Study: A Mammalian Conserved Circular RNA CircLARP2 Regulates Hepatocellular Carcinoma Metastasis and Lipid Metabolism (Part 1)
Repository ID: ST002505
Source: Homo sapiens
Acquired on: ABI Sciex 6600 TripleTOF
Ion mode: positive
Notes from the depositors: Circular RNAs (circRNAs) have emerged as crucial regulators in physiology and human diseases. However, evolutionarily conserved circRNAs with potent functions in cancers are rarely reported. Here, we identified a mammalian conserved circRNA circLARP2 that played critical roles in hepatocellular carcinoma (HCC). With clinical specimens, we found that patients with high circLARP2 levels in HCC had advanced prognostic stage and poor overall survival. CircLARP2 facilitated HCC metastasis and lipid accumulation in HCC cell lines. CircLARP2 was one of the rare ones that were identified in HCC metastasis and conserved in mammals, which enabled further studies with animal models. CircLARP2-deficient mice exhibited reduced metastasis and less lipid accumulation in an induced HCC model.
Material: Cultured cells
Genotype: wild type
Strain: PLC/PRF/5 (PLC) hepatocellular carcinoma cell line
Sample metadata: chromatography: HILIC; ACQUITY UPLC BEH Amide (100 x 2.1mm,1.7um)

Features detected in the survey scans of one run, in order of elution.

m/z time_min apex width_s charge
1426.0504 10.36 2.8e6 5 -
1569.1628 10.36 2.4e6 12 -
388.2917 10.36 2.3e6 6 -
1523.1232 10.36 1.5e6 5 -
1500.0746 10.38 7.6e6 6 1
772.5246 10.38 5.6e6 6 -
613.5176 10.38 5.3e6 6 1
621.5223 10.38 2.5e6 4 -
560.5110 10.38 1.8e6 5 -
1458.0855 10.39 8.8e6 5 1
1527.1563 10.39 4.0e6 3 -
1452.1390 10.39 3.6e6 6 1
663.4522 10.39 2.5e6 25 -
1481.0688 10.39 2.2e6 3 -
387.2884 10.40 1.2e7 7 -
1478.1506 10.40 1.1e7 6 1
390.2758 10.40 8.2e6 7 1
1438.1199 10.40 6.1e6 4 1
510.2968 10.40 3.9e6 6 -
1477.1417 10.40 2.5e6 4 -
292.2990 10.40 2.4e6 4 -
1484.1019 10.41 1.9e7 5 1
844.6193 10.41 1.7e7 7 1
1504.1642 10.41 1.5e7 4 1
756.5488 10.41 1.2e7 6 1
1465.1553 10.41 1.1e7 5 1
1570.1742 10.41 8.5e6 4 1
1503.1574 10.41 6.5e6 4 -
832.6205 10.41 5.8e6 6 1
1544.1592 10.41 5.8e6 6 1
559.5071 10.41 4.4e6 7 -
753.5862 10.41 3.0e6 4 -
1518.1454 10.41 2.9e6 10 1
1435.0891 10.41 2.7e6 4 -
1595.1791 10.41 2.2e6 13 -
1464.1314 10.42 7.5e6 5 -
780.5526 10.42 6.4e6 8 1
1596.1903 10.42 5.7e6 4 1
757.5901 10.42 4.4e6 4 -
631.5644 10.42 4.4e6 4 1
